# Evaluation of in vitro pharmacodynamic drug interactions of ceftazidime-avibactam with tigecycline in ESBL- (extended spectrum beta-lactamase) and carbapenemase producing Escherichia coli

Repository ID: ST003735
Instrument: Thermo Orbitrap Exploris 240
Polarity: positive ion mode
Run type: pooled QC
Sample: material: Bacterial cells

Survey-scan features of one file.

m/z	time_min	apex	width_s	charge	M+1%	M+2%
739.3837	6.92	1.3e6	4	-	-	-
228.4172	6.92	1.2e6	14	-	-	-
117.0709	6.92	5.9e5	10	-	-	-
116.0870	6.93	4.4e6	5	-	-	-
458.1915	6.93	3.1e6	6	1	28	-
116.1036	6.93	1.5e6	16	-	-	-
116.0371	6.93	1.3e6	8	-	-	-
700.3859	6.93	1.3e6	5	1	34	-
312.1662	6.93	1.2e6	7	-	-	-
116.0615	6.93	1.1e6	9	-	-	-
142.0860	6.93	7.4e5	10	-	-	-
348.1581	6.93	5.5e5	13	-	-	-
123.1028	6.93	5.4e5	22	-	-	-
380.1787	6.95	4.9e6	5	1	15	-
715.3857	6.95	3.8e6	5	1	43	-
116.0757	6.95	1.9e6	20	-	-	-
570.3119	6.95	1.6e6	5	-	-	-
396.1526	6.95	1.4e6	5	-	-	-
271.1285	6.95	1.3e6	6	-	-	-
116.0784	6.95	1.2e6	10	-	-	-
744.4119	6.95	1.1e6	6	-	-	-
399.2343	6.95	1.1e6	6	-	-	-
515.2814	6.95	1.1e6	4	-	-	-
737.3678	6.95	8.9e5	3	-	-	-
359.1939	6.95	7.4e5	5	-	-	-
636.3256	6.95	6.3e5	5	-	-	-
116.0603	6.95	6.1e5	17	-	-	-
346.1967	6.96	3.3e6	4	1	19	-
240.1339	6.96	1.5e6	9	-	-	-
503.2704	6.96	1.0e6	5	-	-	-
112.0869	6.96	5.8e5	10	-	-	-
508.2481	6.98	5.8e5	28	-	-	-
195.0874	7.00	1.6e6	10	-	-	-
442.1967	7.00	1.5e6	6	1	25	-
451.2181	7.00	1.0e6	5	-	-	-
275.1235	7.01	2.1e6	5	-	-	-
366.1766	7.01	1.8e6	8	1	21	-
513.2369	7.01	7.3e5	6	-	-	-
237.0867	7.03	6.0e6	10	1	14	-
116.0881	7.03	1.1e6	8	-	-	-
162.1077	7.03	6.8e5	5	-	-	-
162.1166	7.03	5.5e5	4	-	-	-
187.1075	7.04	3.4e6	21	1	12	-
495.2442	7.04	2.1e6	6	1	21	-
507.2442	7.04	1.4e6	19	-	-	-
400.2186	7.06	1.8e6	8	1	20	93
409.2052	7.06	1.4e6	18	1	20	-
177.1020	7.06	7.7e5	6	-	-	-
146.0598	7.06	5.4e5	12	-	-	-
378.1689	7.07	4.1e6	5	1	19	-
281.1603	7.07	2.5e6	7	1	14	-
599.3387	7.07	1.3e6	13	1	30	-
509.2598	7.07	1.0e6	6	1	38	-
491.2527	7.07	8.4e5	6	1	30	-
431.2495	7.07	7.1e5	14	1	25	-
374.1917	7.07	6.0e5	6	-	-	-
229.1426	7.07	5.8e5	6	-	-	-
106.0497	7.07	5.4e5	9	-	-	-
267.1336	7.09	1.3e6	6	1	15	-
246.1445	7.09	1.3e6	6	-	-	-
383.2001	7.09	7.4e5	8	-	-	-
469.2034	7.09	5.9e5	11	-	-	-
310.1757	7.09	5.5e5	17	-	-	-
459.2554	7.10	7.1e5	7	-	-	-
317.1814	7.10	6.2e5	5	-	-	-
339.1659	7.12	7.8e5	6	-	-	-
417.1798	7.12	7.4e5	6	1	43	-
104.0527	7.13	2.0e6	7	-	-	-
496.2870	7.13	1.8e6	8	1	25	7
217.1180	7.13	1.1e6	21	-	-	-
470.2602	7.13	1.0e6	6	1	16	-
302.1819	7.13	9.7e5	6	1	12	-
173.0918	7.13	9.0e5	6	-	-	-
566.2923	7.13	8.8e5	7	1	35	-
399.2346	7.15	5.8e6	6	1	17	-
272.1966	7.15	5.7e6	6	1	16	-
358.1605	7.15	1.7e6	5	1	18	-
527.2814	7.15	1.4e6	24	1	21	-
489.2547	7.15	1.1e6	14	1	30	-
477.2369	7.15	1.1e6	9	1	23	-
371.2284	7.17	1.4e6	6	1	21	-
356.1447	7.17	8.8e5	7	-	-	-
286.1757	7.17	6.1e5	11	-	-	-
313.1212	7.18	1.5e6	7	1	20	-
143.1177	7.20	2.9e6	6	1	9	-
463.2155	7.20	1.2e6	9	1	24	-
230.0921	7.20	1.0e6	17	-	-	-
116.0534	7.20	6.5e5	9	-	-	-
513.2812	7.21	3.4e6	10	1	27	-
523.2389	7.21	1.4e6	6	1	25	-
171.1126	7.21	1.2e6	6	-	-	-
321.1682	7.21	7.5e5	6	-	-	-
557.2595	7.23	4.8e6	5	1	29	6
70.0638	7.23	3.2e6	6	-	-	-
280.1310	7.23	2.3e6	5	-	-	-
69.7839	7.23	7.9e5	6	-	-	-
301.1152	7.23	7.8e5	6	-	-	-
622.3071	7.23	5.4e5	5	-	-	-
60.0432	7.24	6.8e5	9	-	-	-
220.1306	7.26	1.4e6	9	-	-	-
568.2967	7.26	1.2e6	7	1	25	-
607.3072	7.26	9.1e5	5	-	-	-
74.0598	7.26	9.0e5	10	-	-	-
60.0442	7.26	6.0e5	8	-	-	-
350.1741	7.26	5.5e5	9	-	-	-
447.2443	7.27	4.9e6	6	1	18	-
571.4167	7.27	2.5e6	8	1	31	-
692.3599	7.27	2.3e6	5	1	37	-
189.1299	7.27	6.2e5	7	-	-	-
469.2261	7.27	5.5e5	5	-	-	-
329.1815	7.29	5.4e6	6	1	16	-
260.1601	7.29	1.4e6	6	-	-	-
302.1706	7.29	1.2e6	8	1	16	-
626.3496	7.30	3.2e6	6	1	38	-
69.0697	7.30	1.7e6	5	-	-	-
251.1135	7.30	1.4e6	6	-	-	-
305.1127	7.30	1.0e6	6	1	20	-
360.1545	7.30	7.8e5	6	-	-	-
276.1338	7.30	7.1e5	5	-	-	-
594.3594	7.30	6.1e5	5	1	39	-
291.1546	7.30	6.1e5	7	-	-	-
219.1239	7.30	5.4e5	9	-	-	-
219.1375	7.32	2.6e6	8	-	-	-
452.1900	7.32	2.5e6	6	1	21	-
404.2264	7.32	1.6e6	5	-	-	-
400.2186	7.32	1.2e6	7	-	-	-
795.4705	7.32	1.2e6	5	1	37	-
746.4544	7.32	7.4e5	7	1	40	-
827.4601	7.32	5.5e5	4	-	-	-
272.1965	7.34	4.3e6	6	1	16	-
338.1705	7.34	2.7e6	6	1	18	-
613.3653	7.34	1.7e6	5	1	35	-
304.1685	7.34	1.1e6	6	-	-	-
219.1280	7.34	8.6e5	13	-	-	-
383.2406	7.34	6.1e5	9	-	-	-
228.4177	7.34	5.9e5	16	-	-	-
283.1259	7.35	2.0e6	8	1	13	-
428.2134	7.35	1.6e6	6	1	20	-
173.0918	7.35	1.3e6	6	-	-	-
175.0897	7.35	1.1e6	5	-	-	-
385.2190	7.35	9.8e5	6	-	-	-
468.2809	7.35	9.2e5	15	-	-	-
303.2022	7.35	8.4e5	7	-	-	-
274.1758	7.35	7.1e5	10	-	-	-
358.2081	7.35	5.7e5	8	-	-	-
214.1265	7.37	4.5e6	31	-	-	-
410.2028	7.37	1.8e6	6	1	28	-
116.0688	7.37	1.2e6	6	-	-	-
331.2083	7.37	8.2e5	6	-	-	-
373.2077	7.37	7.7e5	7	-	-	-
257.1857	7.37	5.7e5	27	-	-	-
244.1298	7.37	5.6e5	9	-	-	-
192.0864	7.38	4.4e6	11	1	9	-
409.1711	7.38	2.6e6	12	-	-	-
330.0592	7.38	2.4e6	5	-	-	-
90.0548	7.38	1.9e6	38	-	-	-
225.1231	7.38	9.3e5	9	-	-	-
353.1814	7.38	7.1e5	9	-	-	-
459.2443	7.38	5.6e5	5	-	-	-
197.1282	7.40	2.8e6	8	1	11	-
357.2128	7.40	1.2e6	29	-	-	-
242.1496	7.40	8.5e5	6	-	-	-
500.3547	7.40	7.6e5	6	1	37	-
506.3327	7.40	6.9e5	6	-	-	-
461.2600	7.40	6.6e5	10	1	27	-
594.3120	7.40	6.1e5	5	-	-	-
347.1708	7.40	5.9e5	5	-	-	-
292.1286	7.40	5.5e5	5	-	-	-
471.2553	7.41	2.7e6	13	1	23	-
401.2866	7.41	2.4e6	6	1	21	-
404.1787	7.41	1.1e6	5	1	22	-
475.2392	7.41	7.4e5	6	-	-	-
493.2374	7.41	7.3e5	13	1	29	-
550.3074	7.41	5.4e5	6	-	-	-
371.2284	7.43	2.1e6	5	1	20	-
526.3226	7.43	2.0e6	11	1	29	-
313.1212	7.43	1.2e6	7	1	16	-
387.1393	7.43	1.1e6	5	-	-	-
452.2131	7.43	6.2e5	6	-	-	-
106.0497	7.43	5.8e5	21	-	-	-
460.3123	7.44	4.5e6	5	1	25	-
312.1526	7.44	2.7e6	5	1	14	-
143.0813	7.44	1.7e6	5	-	-	-
299.0999	7.44	1.4e6	5	-	-	-
502.2864	7.44	9.6e5	5	-	-	-
454.3018	7.44	9.2e5	13	1	24	-
440.2135	7.44	9.0e5	6	1	28	-
154.0860	7.44	6.5e5	29	-	-	-
581.3283	7.46	3.6e6	4	1	32	-
509.2113	7.46	2.3e6	4	1	18	-
74.0599	7.46	2.0e6	5	-	-	-
376.1264	7.46	2.0e6	5	-	-	-
489.3023	7.46	2.0e6	4	1	21	-
271.1528	7.46	1.0e6	4	-	-	-
137.0788	7.46	5.6e5	11	-	-	-
425.1790	7.46	5.6e5	5	-	-	-
150.0581	7.47	5.4e6	9	-	-	-
452.1900	7.47	3.5e6	6	1	15	8
400.2074	7.47	1.8e6	7	1	24	-
241.1155	7.47	1.2e6	5	-	-	-
